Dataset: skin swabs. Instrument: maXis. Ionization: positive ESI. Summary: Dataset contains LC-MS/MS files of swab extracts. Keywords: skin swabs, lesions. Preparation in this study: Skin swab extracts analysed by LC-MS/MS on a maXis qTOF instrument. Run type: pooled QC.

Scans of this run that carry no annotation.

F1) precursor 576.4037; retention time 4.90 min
m/z	intensità
85.030	27
89.062	38
129.090	28
166.087	32
175.096	29
243.122	52
317.791	26
328.653	30
331.167	27
332.173	33
408.214	100
455.230	24
574.393	29
576.401	78

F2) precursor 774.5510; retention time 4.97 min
m/z	intensità
80.054	2
161.128	2
220.117	2
228.118	2
263.188	2
379.260	2
418.343	3
462.378	11
506.399	7
669.653	2
750.352	2
757.563	2
773.019	2
774.558	100

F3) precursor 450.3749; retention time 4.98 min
m/z	intensità
147.117	10
187.154	16
191.147	11
201.087	11
212.237	68
213.239	11
221.193	14
235.168	10
241.194	11
255.215	14
257.188	14
389.323	12
407.330	22
450.378	100

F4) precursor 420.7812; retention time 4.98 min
m/z	intensità
133.087	34
191.141	56
226.252	28
254.255	37
282.056	39
297.070	27
326.286	23
360.230	28
360.750	32
393.209	22
409.801	33
418.351	31
419.240	25
420.784	100

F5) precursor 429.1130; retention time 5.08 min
m/z	intensità
151.090	21
173.105	19
193.047	18
228.122	24
237.083	15
254.247	100
298.274	17
325.164	19
341.070	15
359.095	20
364.138	18
385.094	67
393.268	15
417.766	15

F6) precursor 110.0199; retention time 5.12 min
m/z	intensità
89.507	93
98.512	100

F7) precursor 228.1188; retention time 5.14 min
m/z	intensità
141.707	4
228.122	100

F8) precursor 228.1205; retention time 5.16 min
m/z	intensità
140.998	10
173.923	4
228.121	100

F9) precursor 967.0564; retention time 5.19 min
m/z	intensità
256.113	16
278.043	18
359.240	16
393.308	17
471.055	15
521.120	16
624.399	23
666.310	15
677.958	16
682.035	18
864.536	17
922.010	100
923.005	53
954.858	18

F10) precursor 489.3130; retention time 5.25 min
m/z	intensità
133.101	46
177.119	35
201.157	35
212.237	37
214.135	39
230.131	36
235.166	37
333.268	40
337.220	38
366.166	36
383.294	65
407.297	100
425.303	48
427.282	52

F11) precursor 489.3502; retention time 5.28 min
m/z	intensità
87.049	22
119.085	33
245.148	35
247.175	21
298.273	32
325.130	24
359.271	23
394.793	27
394.921	27
398.273	25
406.356	100
411.099	28
472.343	32
486.234	29

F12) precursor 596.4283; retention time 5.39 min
m/z	intensità
89.058	20
311.128	100
314.262	33
317.153	24
352.151	56
353.162	19
358.298	65
359.302	18
370.239	16
402.322	25
446.350	95
447.349	62
490.367	25
539.010	24

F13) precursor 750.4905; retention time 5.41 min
m/z	intensità
89.062	9
171.004	6
193.047	14
196.128	10
217.998	6
305.154	9
307.114	8
376.198	8
388.221	7
397.164	7
437.199	8
458.230	6
676.311	11
750.494	100

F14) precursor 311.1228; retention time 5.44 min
m/z	intensità
95.084	60
98.988	91
99.082	59
127.156	20
142.934	83
143.019	77
169.200	67
198.138	88
269.163	59
284.074	52
291.194	77
293.200	100

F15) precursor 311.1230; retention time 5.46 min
m/z	intensità
99.878	12
143.012	37
193.875	9
218.768	8
253.301	35
277.095	26
309.137	25
309.188	19
311.124	100

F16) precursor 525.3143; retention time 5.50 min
m/z	intensità
203.055	51
223.149	69
228.124	100
282.134	47
311.061	45
312.201	53
317.167	61
321.154	61
413.324	43
415.260	45
423.168	42
465.110	43
482.297	76
525.307	61

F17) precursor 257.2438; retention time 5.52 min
m/z	intensità
145.156	20
161.134	77
235.167	57
242.122	100

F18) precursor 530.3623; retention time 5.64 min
m/z	intensità
149.060	21
177.109	18
206.136	21
235.100	26
259.176	18
286.913	16
303.195	26
307.214	17
381.153	20
400.308	17
406.348	16
473.334	18
528.409	18
530.361	100

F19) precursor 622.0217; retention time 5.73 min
m/z	intensità
101.059	4
173.112	6
219.157	6
226.928	5
228.116	5
289.993	5
297.196	13
304.053	5
384.248	6
415.985	5
476.002	10
540.003	7
619.400	6
622.024	100

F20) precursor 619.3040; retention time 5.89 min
m/z	intensità
239.089	8
245.931	7
351.954	7
375.931	6
413.196	9
413.976	8
497.421	7
499.352	7
539.415	8
616.407	8
617.301	9
617.385	10
617.405	9
619.310	100

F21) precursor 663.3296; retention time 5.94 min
m/z	intensità
89.062	6
319.227	7
341.208	75
342.211	48
343.216	22
383.238	9
543.384	9
583.439	5
660.422	7
660.463	5
660.498	7
661.419	5
661.492	10
663.337	100

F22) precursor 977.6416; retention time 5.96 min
m/z	intensità
338.264	7
341.210	100
342.216	17
363.186	3
382.231	6
415.252	3
427.191	3
457.225	4
569.261	4
587.280	4
588.289	3
659.431	26
660.430	12
661.430	3

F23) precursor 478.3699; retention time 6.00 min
m/z	intensità
212.237	4
240.231	100
241.233	19
399.309	5
434.346	12
435.352	7
478.372	54

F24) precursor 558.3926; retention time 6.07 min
m/z	intensità
133.091	4
134.089	5
149.125	3
209.992	3
233.194	3
245.105	3
277.221	3
305.157	5
306.158	3
342.203	2
520.865	3
556.376	3
556.449	3
558.395	100

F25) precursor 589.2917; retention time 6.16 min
m/z	intensità
89.064	4
129.094	3
169.013	4
268.149	3
343.184	4
466.722	4
469.353	6
470.368	4
479.292	3
509.339	4
509.406	11
510.425	7
539.668	4
589.298	100

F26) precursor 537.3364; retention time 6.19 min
m/z	intensità
87.078	7
167.113	6
229.214	8
233.171	6
239.161	7
280.137	6
346.227	8
399.306	7
401.262	6
415.278	7
481.204	9
489.292	6
498.861	6
537.336	100

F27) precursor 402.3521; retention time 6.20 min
m/z	intensità
110.108	5
125.097	6
203.964	4
271.151	7
283.260	100
284.228	3
284.268	12
285.250	4
319.846	3
343.227	5
359.136	6
365.376	4
378.143	3
402.357	67

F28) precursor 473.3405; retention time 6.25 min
m/z	intensità
109.112	7
133.085	16
177.107	13
184.077	6
195.123	10
207.114	6
207.175	6
227.200	14
239.187	7
377.330	8
434.148	6
464.802	6
471.215	7
473.347	100

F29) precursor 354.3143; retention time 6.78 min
m/z	intensità
99.064	36
103.058	25
140.093	31
149.093	38
247.202	22
282.242	20
313.292	17
314.289	23
318.014	25
320.024	31
331.221	28
331.302	100
335.229	17
344.844	23

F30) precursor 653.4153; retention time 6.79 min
m/z	intensità
147.108	14
215.205	17
243.076	9
309.191	10
312.351	8
347.014	8
383.719	9
400.723	9
448.150	9
461.280	8
575.405	11
650.437	11
651.432	8
653.421	100

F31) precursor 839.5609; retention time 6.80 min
m/z	intensità
196.865	3
413.262	2
425.062	2
486.929	2
543.063	1
548.606	2
570.371	2
760.758	1
818.593	2
823.482	2
835.614	3
836.627	3
837.567	3
839.573	100

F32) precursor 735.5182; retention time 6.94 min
m/z	intensità
133.089	2
228.125	2
304.173	3
308.086	3
443.093	2
471.228	3
528.109	2
542.300	2
642.412	2
682.417	2
684.133	2
706.680	3
732.559	2
735.523	100

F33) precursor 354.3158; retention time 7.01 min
m/z	intensità
97.115	19
99.066	20
101.048	20
113.079	43
131.091	22
147.078	24
175.133	20
201.086	16
227.766	22
228.122	36
313.293	19
331.306	49
332.309	40
354.318	100

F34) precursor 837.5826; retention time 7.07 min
m/z	intensità
230.067	2
317.269	2
418.251	2
462.293	2
515.263	4
526.949	1
541.309	2
555.333	1
626.942	1
631.190	1
657.989	2
736.898	2
760.499	2
837.588	100

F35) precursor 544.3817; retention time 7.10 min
m/z	intensità
115.109	42
133.085	100
191.127	41
228.908	42
272.860	31
296.289	33
323.730	31
329.183	38
362.330	39
368.923	38
417.251	67
429.989	35
433.202	47
439.256	66

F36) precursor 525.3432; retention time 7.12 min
m/z	intensità
127.114	10
133.089	23
147.105	9
200.077	9
200.094	10
233.208	9
267.198	9
271.318	10
501.717	9
505.363	10
522.602	11
523.366	10
523.592	21
525.351	100

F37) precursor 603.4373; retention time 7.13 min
m/z	intensità
87.081	3
103.075	3
206.135	3
209.073	2
237.042	2
260.050	2
298.045	2
331.300	2
456.335	3
499.368	2
599.481	2
600.349	3
600.375	2
603.442	100

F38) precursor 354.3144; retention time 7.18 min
m/z	intensità
99.064	24
113.076	15
174.983	23
181.162	15
203.862	15
228.121	15
270.871	14
271.261	26
305.160	17
313.292	28
314.294	40
331.299	71
336.310	23
354.318	100

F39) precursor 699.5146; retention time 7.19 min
m/z	intensità
163.145	20
190.158	22
233.169	25
265.168	23
315.243	20
341.233	31
441.222	24
503.310	100
504.311	31
614.365	24
615.359	26
669.886	25
680.428	23
693.392	22

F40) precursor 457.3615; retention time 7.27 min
m/z	intensità
95.090	6
133.101	5
135.119	6
199.173	8
221.191	9
223.169	11
233.190	8
235.171	6
249.185	5
310.318	6
421.348	6
439.360	35
440.361	15
457.361	100

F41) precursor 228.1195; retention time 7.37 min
m/z	intensità
135.119	19
146.967	17
211.127	15
228.117	100

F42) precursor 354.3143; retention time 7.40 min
m/z	intensità
100.063	14
102.038	12
113.081	10
117.072	11
131.091	19
147.081	17
169.146	10
214.249	9
228.123	14
295.280	18
313.305	13
331.305	95
332.313	14
354.319	100

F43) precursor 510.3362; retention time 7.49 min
m/z	intensità
85.103	50
89.062	45
109.072	50
177.110	100
199.143	46
218.022	43
225.163	42
243.246	48
258.955	52
265.158	47
273.156	48
324.726	45
384.701	43
503.240	54

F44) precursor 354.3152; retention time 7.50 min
m/z	intensità
111.061	5
129.074	5
145.109	5
185.033	4
228.123	5
295.286	5
296.318	5
298.027	4
313.292	12
331.304	52
331.941	5
332.301	15
333.301	6
354.315	100

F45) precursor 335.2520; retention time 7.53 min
m/z	intensità
171.115	8
205.087	12
231.121	7
291.833	7
335.250	100

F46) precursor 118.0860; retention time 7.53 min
m/z	intensità
91.055	31
118.087	100

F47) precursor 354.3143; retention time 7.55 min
m/z	intensità
97.047	10
100.065	12
111.063	16
154.105	11
163.095	12
284.239	10
289.220	10
295.279	11
313.301	13
314.295	12
331.302	62
332.308	22
336.308	17
354.318	100

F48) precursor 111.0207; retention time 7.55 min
m/z	intensità
90.510	23
91.583	12
98.512	33
99.515	100
100.513	34
108.521	22

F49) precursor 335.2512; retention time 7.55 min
m/z	intensità
167.063	15
231.147	24
241.276	12
335.254	100

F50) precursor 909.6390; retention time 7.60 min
m/z	intensità
206.127	3
229.212	3
261.109	3
298.035	4
587.092	3
651.926	3
672.424	6
672.952	6
685.410	5
770.855	4
798.255	3
905.591	3
907.320	3
909.648	100

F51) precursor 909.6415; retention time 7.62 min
m/z	intensità
129.094	4
228.126	3
628.407	4
650.414	6
650.916	6
684.848	4
705.337	4
887.693	5
889.560	3
889.762	4
905.727	4
907.209	4
907.635	5
909.647	100

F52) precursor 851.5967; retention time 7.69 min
m/z	intensità
117.100	2
215.006	1
256.817	2
351.238	2
559.129	1
563.369	2
584.364	4
807.959	1
807.999	3
847.687	2
848.565	1
848.652	2
849.553	2
851.608	100

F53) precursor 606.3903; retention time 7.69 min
m/z	intensità
175.125	20
225.063	23
232.137	33
255.028	21
314.316	20
428.326	22
471.372	26
483.365	21
562.374	22
568.318	20
603.718	25
604.407	21
604.444	37
606.392	100

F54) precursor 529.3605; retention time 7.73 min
m/z	intensità
80.969	45
89.056	41
134.086	45
177.113	100
253.138	60
322.757	38
347.238	74
395.223	41
403.213	44
406.243	51
417.227	77
496.837	62
527.420	35
527.852	38

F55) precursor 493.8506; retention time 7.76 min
m/z	intensità
86.105	34
133.083	38
177.113	97
228.123	46
243.116	35
243.241	47
256.174	48
286.075	32
421.252	30
481.256	41
485.337	87
485.834	100
486.379	40
491.385	58

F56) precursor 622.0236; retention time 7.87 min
m/z	intensità
99.084	9
204.157	13
251.217	11
293.214	9
294.214	9
354.031	9
395.967	9
455.246	9
485.404	10
540.104	9
558.030	9
619.415	21
619.928	16
622.027	100

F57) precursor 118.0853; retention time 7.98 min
m/z	intensità
118.088	100

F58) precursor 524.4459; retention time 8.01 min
m/z	intensità
99.082	22
178.999	15
335.173	20
381.269	17
381.326	20
394.323	15
400.201	14
481.408	14
487.376	13
507.304	14
507.423	72
508.427	27
522.593	100
524.451	61

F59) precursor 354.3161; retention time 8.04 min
m/z	intensità
77.012	3
95.016	3
98.103	4
99.066	4
101.043	4
131.092	4
142.110	3
185.139	3
295.281	11
313.293	22
314.296	10
331.302	69
332.308	15
354.319	100

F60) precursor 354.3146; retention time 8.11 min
m/z	intensità
83.086	4
99.062	7
101.043	6
103.060	4
117.073	5
129.073	5
152.095	4
228.121	10
295.278	10
313.288	21
314.298	5
331.302	68
332.304	14
354.320	100

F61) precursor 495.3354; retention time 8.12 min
m/z	intensità
85.102	13
116.119	10
122.063	6
155.102	7
173.152	16
228.121	7
237.111	8
258.812	6
385.368	6
395.154	7
407.293	6
475.420	7
492.971	6
495.338	100

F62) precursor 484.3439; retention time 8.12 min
m/z	intensità
115.111	79
117.091	59
173.157	100
228.118	46
229.127	39
237.167	31
271.262	40
291.216	32
311.217	33
347.278	37
380.305	34
429.258	31
463.248	30
482.290	31

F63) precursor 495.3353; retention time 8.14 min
m/z	intensità
98.919	9
115.111	7
162.878	10
239.007	6
239.235	6
263.128	6
293.075	7
317.118	7
329.196	9
387.273	7
430.923	6
437.242	6
487.324	6
495.339	100

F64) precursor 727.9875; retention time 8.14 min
m/z	intensità
89.060	57
90.065	76
175.098	67
177.112	100
224.980	55
244.843	84
333.199	55
341.348	68
429.389	54
483.354	61
499.254	55
630.450	64
680.904	80
725.832	76

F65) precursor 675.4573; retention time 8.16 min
m/z	intensità
89.061	94
117.090	57
133.084	75
133.105	32
177.111	100
233.172	89
309.191	37
337.255	42
356.807	33
385.366	36
403.296	33
472.145	40
557.458	35
673.483	33

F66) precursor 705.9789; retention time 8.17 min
m/z	intensità
133.088	53
175.134	49
199.090	50
421.239	77
471.327	91
507.276	81
517.194	51
526.288	56
545.875	59
575.291	66
622.048	50
673.917	75
675.457	100
703.508	99

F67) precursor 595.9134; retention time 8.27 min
m/z	intensità
89.061	34
99.116	35
133.087	83
177.112	48
197.220	32
253.284	49
257.250	66
341.344	31
377.213	44
513.370	32
558.361	33
565.398	31
566.411	35
595.915	100

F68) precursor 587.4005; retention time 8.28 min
m/z	intensità
127.152	50
213.109	56
232.126	100
243.151	47
259.060	48
336.250	56
356.181	52
377.201	59
421.249	72
514.375	63
548.831	56
573.398	47
584.888	54
585.054	48

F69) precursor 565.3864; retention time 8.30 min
m/z	intensità
89.063	75
117.096	100
133.087	76
134.091	52
281.296	87
282.281	42
289.156	53
310.306	54
377.218	54
397.241	36
439.263	37
485.362	51
562.353	55
562.851	52

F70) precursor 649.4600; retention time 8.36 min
m/z	intensità
202.858	2
217.149	1
228.115	1
332.193	1
430.266	1
467.309	1
479.900	1
488.833	2
548.631	1
563.349	2
564.348	2
646.475	5
647.456	2
649.462	100

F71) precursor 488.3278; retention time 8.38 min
m/z	intensità
133.090	22
150.086	9
164.985	11
206.142	8
251.920	11
260.805	7
279.178	7
358.768	11
372.744	7
404.822	8
413.279	9
485.393	15
486.816	17
488.328	100

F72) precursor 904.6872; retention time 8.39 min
m/z	intensità
117.090	4
133.088	10
135.105	6
177.110	4
211.255	4
259.050	4
267.174	4
284.036	4
358.777	4
407.232	4
491.706	4
770.496	4
887.684	4
904.694	100

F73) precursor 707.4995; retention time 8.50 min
m/z	intensità
229.133	1
262.201	2
331.201	1
371.238	1
452.971	1
458.768	2
549.124	1
582.361	1
586.933	2
622.396	2
660.481	2
704.525	6
705.499	8
707.506	100

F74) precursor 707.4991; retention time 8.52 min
m/z	intensità
117.093	1
228.125	1
261.219	1
283.056	1
284.220	1
387.234	1
445.291	1
597.456	1
621.389	2
622.411	3
704.506	1
705.305	1
705.499	2
707.507	100

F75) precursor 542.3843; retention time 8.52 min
m/z	intensità
81.029	23
95.087	13
115.113	48
117.093	37
173.154	100
175.135	13
185.136	16
214.158	31
228.126	13
231.195	64
269.715	12
311.212	12
317.199	14
485.348	22

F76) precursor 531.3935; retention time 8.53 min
m/z	intensità
115.075	24
115.112	37
117.092	97
173.153	100
175.131	65
176.141	32
228.123	25
233.180	62
234.180	16
255.005	17
309.190	17
349.252	20
425.300	15
529.462	18

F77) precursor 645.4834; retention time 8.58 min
m/z	intensità
130.102	15
177.114	15
210.988	13
228.120	18
234.180	14
315.930	12
391.329	11
489.314	14
584.993	15
587.549	42
588.534	16
642.618	11
642.903	12
645.481	100

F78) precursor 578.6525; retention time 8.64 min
m/z	intensità
165.097	6
173.155	3
175.143	4
190.901	4
222.993	4
224.985	4
228.125	5
231.230	4
311.080	5
325.319	4
361.233	4
490.106	4
559.476	4
578.658	100

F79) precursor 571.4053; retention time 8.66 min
m/z	intensità
115.112	100
117.093	31
173.153	96
174.157	35
175.137	21
214.152	27
228.121	34
231.196	50
243.178	46
272.702	22
290.244	22
348.276	22
371.240	36
387.276	30

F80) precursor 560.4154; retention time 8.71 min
m/z	intensità
101.097	15
115.112	72
117.091	100
173.153	38
174.157	7
175.134	43
176.135	11
228.121	10
231.198	13
233.173	33
273.203	7
291.215	12
295.245	7
557.432	9

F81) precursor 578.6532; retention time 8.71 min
m/z	intensità
81.030	6
115.110	11
117.089	6
231.190	5
232.195	4
233.174	6
243.171	5
298.326	4
301.215	8
312.899	4
326.372	8
571.394	4
575.391	5
578.658	100

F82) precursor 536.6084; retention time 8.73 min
m/z	intensità
175.021	5
198.939	5
207.125	5
281.284	5
282.278	20
284.330	7
298.349	9
318.788	13
356.875	5
408.793	7
453.781	9
489.801	5
534.815	5
536.611	100

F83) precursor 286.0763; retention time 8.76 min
m/z	intensità
214.212	12
225.219	13
227.226	11
228.120	100
229.118	9
241.143	11
245.885	12
284.329	16

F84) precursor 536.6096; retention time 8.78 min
m/z	intensità
226.097	5
228.117	12
272.801	6
281.297	22
282.280	100
283.282	15
284.328	8
299.310	16
300.308	5
404.815	6
435.718	6
453.781	6
471.784	5
536.612	74

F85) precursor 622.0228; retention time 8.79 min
m/z	intensità
137.112	10
161.128	8
171.954	8
225.933	8
228.127	9
245.939	10
329.954	7
349.950	10
373.943	10
417.975	9
504.445	11
558.328	8
559.517	12
622.030	100

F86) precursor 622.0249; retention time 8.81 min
m/z	intensità
202.056	7
207.082	7
241.948	8
267.060	8
282.280	8
290.018	9
311.947	8
332.948	10
341.959	8
372.957	7
393.965	7
427.208	10
619.413	11
622.032	100

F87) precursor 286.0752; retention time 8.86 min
m/z	intensità
164.886	3
203.880	16
228.121	100
228.225	9
228.838	5
229.135	16
234.905	20
267.217	11
269.147	9
284.328	30

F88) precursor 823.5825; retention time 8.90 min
m/z	intensità
140.070	3
288.797	3
313.199	3
329.190	4
345.198	2
419.338	2
428.293	2
453.990	3
612.921	2
707.972	3
738.490	3
820.634	4
821.570	5
823.590	100

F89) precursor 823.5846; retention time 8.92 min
m/z	intensità
196.859	4
329.195	4
487.326	5
549.369	4
575.973	5
578.989	6
599.433	4
613.141	4
617.424	4
737.485	13
776.327	5
802.617	5
821.573	8
823.594	100

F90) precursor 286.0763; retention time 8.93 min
m/z	intensità
125.869	15
200.041	18
228.121	100
228.149	23
228.889	23
229.122	19
245.942	9
261.896	19
262.200	14
269.221	20
284.329	12
286.077	7

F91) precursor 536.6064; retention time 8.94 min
m/z	intensità
207.032	8
281.292	19
282.279	100
283.285	13
299.308	17
300.313	9
309.097	9
318.794	9
365.172	7
366.177	7
421.231	10
471.799	16
477.288	10
536.612	93
